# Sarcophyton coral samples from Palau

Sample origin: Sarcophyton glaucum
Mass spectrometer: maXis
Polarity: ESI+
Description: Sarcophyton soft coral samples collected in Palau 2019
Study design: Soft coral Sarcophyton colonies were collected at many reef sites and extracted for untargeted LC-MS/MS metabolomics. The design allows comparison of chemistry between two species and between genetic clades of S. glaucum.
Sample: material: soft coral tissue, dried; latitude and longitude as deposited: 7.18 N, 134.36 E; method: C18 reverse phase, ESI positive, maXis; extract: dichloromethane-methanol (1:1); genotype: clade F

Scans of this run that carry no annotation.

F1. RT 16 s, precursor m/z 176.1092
176.1099/42
174.0932/100
174.0013/5
156.0806/5
132.0790/5
128.0833/22
117.0286/5
114.0659/14
112.0875/15
111.0197/6
92.8727/6
88.9955/13
84.9999/15
84.0528/5

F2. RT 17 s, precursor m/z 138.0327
138.0328/100
136.0164/3
125.0234/3
119.0109/7
110.0350/15
110.0100/5
96.0179/12
95.0419/4
94.0378/58
93.0288/19
92.0218/33
79.0118/9
78.0045/23
65.0070/4

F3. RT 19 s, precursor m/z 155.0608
155.0610/40
137.0483/12
111.0640/7
110.0582/55
109.0507/100
95.0331/22

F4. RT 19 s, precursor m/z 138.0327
138.0325/100
125.0219/4
119.0120/3
110.0350/15
96.0182/6
95.0428/4
94.0378/55
93.0294/15
92.0221/38
79.0127/5
78.0045/16
65.0073/4

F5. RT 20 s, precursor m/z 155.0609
155.0605/48
137.0487/8
111.0652/9
110.0577/65
109.0506/100
95.0329/20

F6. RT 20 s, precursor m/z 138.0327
138.0326/100
136.0177/2
125.0246/4
119.0100/2
110.0338/13
96.0168/10
95.0412/6
94.0375/46
93.0290/13
92.0214/35
79.0115/5
78.0040/13
67.0227/2
65.0083/4

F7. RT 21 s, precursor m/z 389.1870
389.1861/100
372.2453/7
372.1793/14
371.1777/50
353.1638/16
341.1640/6
331.1455/4
330.2014/4
274.9907/4
173.1121/4
159.0972/3
157.0780/3
143.0610/4
130.0491/3

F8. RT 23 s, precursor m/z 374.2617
374.2616/100
372.2523/4
357.0981/4
355.9491/5
348.2404/6
313.9327/4
313.2019/7
281.1763/4
238.1552/4
183.0997/4
161.0764/11
159.0612/5
158.0954/4
58.0343/61

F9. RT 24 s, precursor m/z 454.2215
317.2007/15
299.1894/57
281.1797/31
271.1934/28
263.1671/15
253.1812/32
227.1259/17
215.1279/16
211.1340/15
201.1122/14
183.0983/19
137.9999/100
131.0639/17
121.0768/14

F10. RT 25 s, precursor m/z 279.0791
279.0803/16
213.0979/24
205.0301/4
204.0274/57
186.0153/39
155.9911/51
125.0653/7
124.0633/100
122.0475/10
109.0226/4
108.0190/63
95.0332/5
92.0218/29

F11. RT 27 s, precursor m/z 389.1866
389.1870/100
387.1699/36
372.1751/9
371.1738/32
369.1608/17
359.1751/14
353.1635/14
351.1496/5
341.1692/12
309.1632/5
291.1195/5
242.1163/5
215.1270/5
123.0926/6

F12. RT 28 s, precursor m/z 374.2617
374.2608/37
372.2441/10
356.1835/40
355.1802/100
338.1698/17
337.1657/34
313.9291/6
269.9304/7
173.0768/7
147.0954/7
145.0794/8
136.0889/7
119.0594/5
58.0319/8

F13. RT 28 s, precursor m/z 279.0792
279.0783/15
213.0978/23
206.0276/4
204.0275/66
186.0155/30
156.9924/5
155.9910/52
125.0658/6
124.0632/100
122.0458/9
109.0224/7
108.0189/61
95.0319/4
92.0219/37

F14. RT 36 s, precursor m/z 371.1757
371.1753/31
356.1816/10
355.1801/100
353.1624/16
337.1679/20

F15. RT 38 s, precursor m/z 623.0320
623.0314/100
558.0156/26
541.0084/9
540.0037/82
477.9854/30
475.9899/17
457.9795/4
455.9845/15
415.9673/11
413.9716/10
393.9655/15
351.9522/6
331.9454/8
289.9316/5

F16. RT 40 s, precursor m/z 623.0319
623.0316/100
558.0140/27
541.0056/9
540.0043/78
477.9851/31
475.9898/17
457.9803/6
455.9830/16
415.9662/10
413.9713/11
393.9637/17
351.9519/7
331.9442/8
289.9316/5

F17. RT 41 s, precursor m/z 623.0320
623.0317/100
558.0148/25
541.0078/9
540.0042/80
477.9862/31
475.9899/16
457.9797/5
455.9835/15
415.9680/12
413.9709/12
393.9639/19
351.9511/6
331.9449/9
289.9331/4

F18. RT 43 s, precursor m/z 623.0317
623.0320/100
558.0150/28
541.0076/11
540.0047/86
477.9854/31
475.9903/20
457.9799/6
455.9831/17
415.9660/11
413.9711/12
393.9640/17
351.9518/7
331.9450/10
289.9311/5

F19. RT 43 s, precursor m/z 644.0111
644.0099/100
622.0241/7
603.0697/6
602.0264/34
491.0944/6
390.8766/8
342.2087/8
341.2027/14
339.1843/12
329.1649/8
328.2195/10
327.2212/38
326.2107/6
325.2024/25

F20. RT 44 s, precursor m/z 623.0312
623.0317/100
558.0153/29
541.0082/10
540.0043/85
477.9863/32
475.9900/19
457.9793/5
455.9833/16
415.9674/12
413.9714/12
393.9641/17
351.9524/6
331.9454/8
289.9335/6

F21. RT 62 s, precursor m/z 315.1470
315.1460/100
177.0717/28
169.0830/28
161.0749/26
159.0959/30
157.0805/37
147.0949/28
145.0799/33
133.0782/36
131.0637/28
119.0614/39
105.0432/39
93.0431/28
91.0261/27

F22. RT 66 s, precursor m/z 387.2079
387.2078/91
385.1942/13
385.1456/8
371.1773/7
369.1983/10
359.1812/10
356.1780/16
355.1791/100
353.1598/6
338.1760/7
337.1669/18
232.9066/5
219.0854/8
175.0931/5

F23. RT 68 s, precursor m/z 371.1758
371.1753/100
355.9442/4
355.1790/19
353.1660/9
337.1676/6
327.1462/5
297.9766/4
247.9218/7
243.9293/5
229.9029/4
188.9007/4
184.1037/6
145.0798/4
58.9294/5

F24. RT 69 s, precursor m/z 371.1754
371.1737/100
355.1795/16
354.1669/5
353.1684/10
337.1703/8
331.9525/7
308.9829/5
296.9252/5
282.8871/4
270.9653/7
247.9178/14
245.9233/6
229.9064/7
58.9296/5

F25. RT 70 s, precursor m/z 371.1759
371.1767/100
369.1625/9
355.9401/4
355.1795/27
353.1642/11
337.1671/8
313.9341/5
297.9798/5
270.9590/3
249.8908/6
247.9178/11
188.8987/5
133.0801/4
100.9454/4

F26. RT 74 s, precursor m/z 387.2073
387.2071/99
369.1976/21
369.1618/7
356.1842/14
355.1799/100
337.1693/20

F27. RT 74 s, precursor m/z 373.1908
373.1919/100
371.1749/34
357.1964/9
355.1839/14
339.1899/13
327.9878/7
297.9869/6
291.0994/6
271.9251/8
269.9211/6
254.9150/7
247.9200/10
188.8959/6
121.0772/7

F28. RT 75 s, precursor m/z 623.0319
623.0326/100
558.0146/26
541.0063/10
540.0048/82
477.9854/31
475.9904/18
457.9814/5
455.9834/16
415.9668/11
413.9722/11
393.9643/18
351.9517/6
331.9449/10
289.9331/5

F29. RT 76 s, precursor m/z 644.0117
644.0128/100
622.0297/6
602.0256/23
388.2102/7
369.1504/6
341.1968/10
339.1830/10
329.1666/7
328.2238/17
327.2203/50
326.2063/10
325.2027/43
315.1486/6
158.9433/7

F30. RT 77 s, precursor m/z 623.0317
623.0317/100
558.0145/26
541.0057/8
540.0041/82
477.9864/31
475.9903/17
457.9778/5
455.9826/16
415.9659/11
413.9709/10
393.9638/16
351.9514/7
331.9431/9
289.9319/6

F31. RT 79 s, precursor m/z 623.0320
623.0317/100
558.0155/24
541.0070/9
540.0041/79
477.9851/31
475.9898/17
457.9792/4
455.9837/16
415.9666/10
413.9709/10
393.9640/17
351.9516/7
331.9443/8
289.9328/5

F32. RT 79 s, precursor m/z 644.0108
644.0109/100
622.0205/7
603.0349/7
602.0237/37
388.2113/5
343.2112/6
342.1656/13
341.1668/31
339.1851/9
331.1868/7
328.2253/13
327.2221/63
326.2052/11
325.2031/31

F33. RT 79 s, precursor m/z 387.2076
387.2062/99
385.1944/7
369.1945/22
359.1855/7
357.1898/5
356.1837/12
355.1801/100
338.1679/6
337.1685/32

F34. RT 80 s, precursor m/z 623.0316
623.0314/100
558.0148/27
541.0076/9
540.0045/83
477.9859/32
475.9898/18
457.9790/6
455.9824/17
415.9680/11
413.9713/13
393.9641/17
351.9511/7
331.9450/9
289.9324/4

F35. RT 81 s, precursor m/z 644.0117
644.0095/100
622.0247/5
602.0229/21
517.9955/5
343.2155/12
342.1692/11
341.1624/45
339.1854/11
329.1641/6
328.2258/18
327.2180/37
327.1810/6
326.2078/13
325.2065/38

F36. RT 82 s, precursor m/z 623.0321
623.0317/100
558.0162/25
541.0087/9
540.0045/81
477.9856/32
475.9905/16
457.9791/4
455.9826/16
415.9675/11
413.9712/11
393.9643/18
351.9514/7
331.9449/10
289.9321/4

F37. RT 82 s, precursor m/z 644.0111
644.0112/100
603.0191/7
602.0244/35
582.0295/5
349.9568/5
341.1978/24
341.1624/29
340.1820/7
339.1844/15
328.2227/13
327.2209/53
327.1743/7
326.2047/20
325.2063/40

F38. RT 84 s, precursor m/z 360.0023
358.1975/100
357.1942/81
329.1962/22
307.9804/21
299.1890/24
213.1576/24
213.1115/22
211.1365/34
210.9953/23
199.1297/21
197.1200/28
171.0635/24
158.0852/29
133.0832/37

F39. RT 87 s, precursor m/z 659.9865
622.0461/5
602.0278/12
410.2303/5
359.2100/11
357.1980/27
355.1796/21
345.1625/8
343.2148/14
342.2010/20
341.2005/100
341.1648/18
340.1841/7
339.1858/29
326.2078/6

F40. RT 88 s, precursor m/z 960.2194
645.0122/13
644.0119/100
357.1935/4
343.2140/6
342.2039/10
341.1987/52
340.1901/15
339.1833/77

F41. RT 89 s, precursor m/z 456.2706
141.0513/10
140.0485/100
94.0385/11

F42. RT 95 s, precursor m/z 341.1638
341.1619/100
339.1860/9
339.1425/3
323.1532/5
297.1755/6
239.0326/3
218.8957/4
204.8759/3
162.9009/3

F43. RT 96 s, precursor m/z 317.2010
259.1561/79
241.1449/63
187.0946/64
183.1003/71
181.0832/77
169.0802/74
161.0758/72
157.0804/100
145.0790/92
143.0649/100
133.0787/86
131.0630/75
119.0613/73
105.0438/76

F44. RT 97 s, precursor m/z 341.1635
341.1625/100
339.1832/15
323.1487/5
313.2025/5
313.1660/3
297.1726/4
267.0880/4
171.0909/4

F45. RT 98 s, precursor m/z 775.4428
644.0114/4
401.2168/7
400.2105/27
399.2078/100
355.1804/7
341.1601/4
337.1713/4
157.0629/14

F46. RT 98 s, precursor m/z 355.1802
355.1803/100
340.1844/3
339.1857/7
338.1709/3
337.1682/12
327.1888/2
321.1749/2
311.1843/4
295.1203/2
284.9022/2
206.9106/2

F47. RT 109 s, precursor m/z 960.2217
645.0204/19
644.0116/100
622.0184/4
357.1962/10
343.2129/5
342.2036/16
341.2006/72
341.1599/4
340.1910/9
339.1846/93
337.1663/4
325.1995/5

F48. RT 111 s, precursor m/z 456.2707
141.0512/16
140.0479/100
95.0438/4
94.0382/15

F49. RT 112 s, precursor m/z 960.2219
646.0099/4
645.0138/16
644.0087/100
357.1957/9
343.2070/8
343.1855/6
342.2051/17
341.2006/76
340.1863/19
339.1845/83

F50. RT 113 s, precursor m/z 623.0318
623.0309/100
558.0148/27
541.0063/8
540.0040/85
477.9850/31
475.9908/17
457.9772/5
455.9826/18
415.9667/10
413.9706/11
393.9636/18
351.9507/7
331.9447/10
289.9323/6

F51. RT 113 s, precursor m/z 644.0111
644.0130/100
604.0208/5
602.0176/26
367.1750/6
345.2305/5
342.2082/6
341.1965/23
339.1867/8
328.2252/26
327.2201/77
326.2068/13
325.2046/61
323.1487/5
318.8677/7

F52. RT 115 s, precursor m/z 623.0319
623.0317/100
558.0165/27
541.0064/9
540.0043/85
477.9855/32
475.9901/18
457.9792/5
455.9832/19
415.9660/12
413.9712/11
393.9641/18
351.9510/7
331.9455/10
289.9324/6

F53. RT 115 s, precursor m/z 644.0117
644.0142/100
617.9606/4
602.0236/19
343.2141/4
342.2103/6
341.1989/8
341.0864/5
340.8858/4
339.1809/9
328.2241/10
327.2217/53
327.1844/9
326.2096/10
325.2073/26

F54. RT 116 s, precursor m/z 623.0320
623.0322/100
558.0159/24
541.0063/9
540.0042/82
477.9858/33
475.9902/17
457.9812/5
455.9836/16
415.9669/12
413.9720/11
393.9651/19
351.9518/7
331.9447/9
289.9324/6

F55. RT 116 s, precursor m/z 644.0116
644.0125/100
622.0269/11
603.0142/6
602.0246/20
341.1984/19
341.1644/6
339.1821/18
329.1272/6
328.2213/14
327.2196/60
326.2076/22
325.2043/48
325.1602/9
313.1374/5

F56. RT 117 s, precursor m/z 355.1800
355.1798/100
339.1827/12
337.1656/24
210.1752/7
185.0759/8
178.9682/7
171.0970/7
157.0813/10
145.0777/8
93.0431/7
81.0440/7

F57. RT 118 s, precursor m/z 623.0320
623.0317/100
558.0155/24
541.0065/10
540.0043/80
477.9860/31
475.9899/18
457.9785/6
455.9835/15
415.9671/10
413.9713/10
393.9643/16
351.9524/7
331.9449/10
289.9318/4

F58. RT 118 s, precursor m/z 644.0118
644.0161/100
622.0297/15
603.0295/10
602.0176/37
527.0258/7
355.1801/8
341.1962/24
339.1799/18
331.1658/7
328.2280/16
327.2194/57
327.1790/11
326.2110/18
325.2036/65

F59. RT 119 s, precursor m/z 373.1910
373.1913/100
371.2063/7
371.1722/17
356.1834/7
355.9484/10
355.1804/38
317.1779/7
297.9791/8
273.9132/7
271.9199/8
247.9224/12
204.9545/7
163.0571/7
120.9548/9

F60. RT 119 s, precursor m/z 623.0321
623.0316/100
558.0148/27
541.0082/10
540.0043/86
477.9859/31
475.9911/20
457.9818/5
455.9830/16
415.9678/11
413.9720/13
393.9641/19
351.9524/9
331.9454/9
289.9315/6

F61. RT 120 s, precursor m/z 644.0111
644.0147/100
639.9608/8
622.0250/11
603.0242/14
602.0217/33
582.0260/8
355.1885/9
341.2007/15
339.1840/17
329.2403/11
328.2206/20
327.2219/56
326.2067/12
325.2059/43

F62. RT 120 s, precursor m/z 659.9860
622.0250/9
602.0211/15
422.8308/6
359.2065/6
357.1923/22
355.1787/29
345.1859/10
345.1512/6
343.2116/15
342.2018/30
341.2005/100
340.1839/16
339.1857/24
327.2208/12

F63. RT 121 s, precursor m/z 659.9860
622.0388/13
359.2108/11
358.1994/10
357.1940/32
355.1783/22
345.2297/15
343.2162/25
343.1783/14
342.2023/21
341.1985/100
340.1831/13
339.1852/20
327.2186/14
325.2004/16

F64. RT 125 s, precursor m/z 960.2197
645.0134/17
644.0111/100
357.1976/9
343.2210/8
343.1846/4
342.2039/8
341.2000/60
340.1879/16
339.1840/62
325.2043/6

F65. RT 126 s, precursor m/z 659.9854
602.0125/7
399.2116/14
357.1944/32
356.1866/10
355.1814/26
345.2384/6
345.1406/6
343.2112/30
343.1705/16
342.2056/26
341.2018/100
340.1793/9
339.1865/23
327.2191/9

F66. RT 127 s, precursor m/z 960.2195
645.0131/11
644.0081/100
343.2173/4
342.2002/12
341.1995/81
340.1886/13
339.1836/61

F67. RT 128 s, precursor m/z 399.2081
399.2075/100
341.1960/1
340.1882/4
339.1845/20
133.9456/1
115.9348/3

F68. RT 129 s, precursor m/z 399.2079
399.2077/100
341.2002/1
340.1879/5
339.1833/19
133.9451/1
115.9352/2

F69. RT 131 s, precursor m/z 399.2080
399.2075/100
373.9539/1
341.2007/1
340.1879/5
339.1839/21
133.9472/3
115.9342/2
82.9818/1

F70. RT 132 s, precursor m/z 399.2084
399.2077/100
371.9576/2
367.1452/4
357.1943/2
341.1977/4
340.1854/3
339.1830/21
337.1708/2
290.9750/2
237.1091/2
225.1101/2
133.9472/3
115.9342/6
113.9393/2

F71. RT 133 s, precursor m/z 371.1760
371.1765/25
355.1789/17
353.9560/10
351.9575/7
337.1589/8
297.1320/18
296.1262/100
285.9355/9
254.9073/8
247.9186/19
212.9041/8
198.0840/34
130.9800/8
58.9298/6

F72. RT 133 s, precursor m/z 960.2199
645.0128/17
644.0098/100
569.2891/5
357.1976/11
343.2144/7
343.1761/8
342.2011/10
341.2001/87
340.1858/16
339.1857/82

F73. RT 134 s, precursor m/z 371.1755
371.1768/28
369.1897/8
355.9493/14
355.1812/11
353.9487/10
297.1294/12
296.1268/100
247.9167/10
229.9095/11
198.0820/21
188.8996/21
185.0759/10
149.0768/12
58.9280/8

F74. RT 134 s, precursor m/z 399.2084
399.2101/100
367.1431/7
357.1938/7
356.1839/7
353.9513/7
341.1965/9
340.1872/13
339.1831/53
269.9929/7
183.0989/6
148.9915/9
133.9471/15
130.9794/9
115.9345/23

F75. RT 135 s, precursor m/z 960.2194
645.0048/13
644.0128/100
358.2014/6
357.1964/8
342.2041/10
341.1994/38
341.1609/8
340.1879/15
339.1837/62

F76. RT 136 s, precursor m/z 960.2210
645.0174/24
644.0138/92
622.0301/4
359.2096/4
357.1959/14
343.2089/6
343.1818/5
342.2005/11
342.1642/6
341.2010/76
340.1873/21
339.1848/100
90.9527/4

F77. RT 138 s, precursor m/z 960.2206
645.0134/11
644.0097/100
357.1967/11
343.2139/12
342.2043/15
341.2003/58
340.1869/13
339.1850/82

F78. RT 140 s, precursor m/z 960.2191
645.0212/17
644.0117/100
357.1983/9
343.2199/8
342.2032/16
341.2001/69
340.1854/12
339.1837/60
337.1742/5

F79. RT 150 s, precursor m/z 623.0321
623.0317/100
558.0151/29
541.0067/11
540.0038/85
477.9862/34
475.9901/18
457.9786/6
455.9835/17
415.9680/11
413.9715/12
393.9645/20
351.9530/8
331.9443/11
289.9312/6

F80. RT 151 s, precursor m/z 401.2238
401.2214/100
399.2075/27
357.1937/10
343.2033/11
341.1997/37
340.1851/7
339.1883/10
267.0862/5
247.9178/9
246.9097/6
206.9116/7
133.9485/12
115.9346/19
93.0429/7

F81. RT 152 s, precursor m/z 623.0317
623.0314/100
558.0157/28
541.0063/10
540.0045/88
477.9852/34
475.9900/19
457.9798/5
455.9835/18
415.9655/12
413.9709/11
393.9648/21
351.9526/8
331.9440/9
289.9318/5

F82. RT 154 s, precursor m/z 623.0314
623.0317/100
558.0157/26
541.0063/9
540.0044/82
477.9865/32
475.9894/17
457.9799/5
455.9833/16
415.9663/12
413.9712/12
393.9642/17
351.9518/7
331.9443/9
289.9322/5

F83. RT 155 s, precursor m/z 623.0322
623.0317/100
558.0153/26
541.0078/11
540.0043/83
477.9860/34
475.9901/17
457.9804/5
455.9837/17
415.9670/11
413.9720/11
393.9646/17
351.9508/7
331.9451/10
289.9324/6

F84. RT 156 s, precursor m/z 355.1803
355.1787/100
353.1609/7
339.1867/13
337.1678/13
206.1755/5
169.0822/5

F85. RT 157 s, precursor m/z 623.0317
623.0317/100
558.0151/28
541.0071/10
540.0043/86
477.9858/33
475.9898/20
457.9809/5
455.9828/17
415.9671/12
413.9719/12
393.9641/19
351.9520/8
331.9442/9
289.9326/5

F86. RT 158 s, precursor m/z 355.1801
355.1805/100
353.1631/7
339.1898/7
337.1638/3
181.0670/4
171.1027/3
135.0943/4
107.0584/5

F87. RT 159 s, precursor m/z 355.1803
355.1798/100
353.1605/8
337.1689/5
331.2050/4
310.9038/4
250.9243/4
214.8915/5
183.8848/4
148.0649/5
147.0946/4
147.0577/4
146.0877/4
109.0765/4

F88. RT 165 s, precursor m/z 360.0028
358.2017/22
357.1942/100
211.1319/19
183.0991/24
181.0822/27
171.0956/23
161.0772/17
159.0977/17
159.0625/19
157.0798/20
147.0927/19
145.0796/36
119.0612/57
107.0570/19

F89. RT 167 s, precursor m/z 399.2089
399.2076/100
351.1891/2
341.1914/5
339.1830/23
289.9314/2
274.9200/2
251.9202/3
137.0391/4
135.0611/3
133.9475/6
130.9783/3
115.9362/9
109.0413/3
72.9075/7

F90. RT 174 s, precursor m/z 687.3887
387.2081/6
385.2027/7
373.1909/24
371.2123/12
371.1747/22
369.1600/18
358.1977/11
357.1952/39
356.1858/32
355.1811/100
353.1667/11
341.2045/9
339.1858/15
337.1701/8

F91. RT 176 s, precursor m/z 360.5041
358.2660/19
358.1980/100
340.1880/43
338.9017/25
271.1908/28
199.1282/18
197.1143/20
171.0978/16
169.0792/24
159.0577/16
157.0802/15
149.0733/18
145.0818/16
133.0780/23
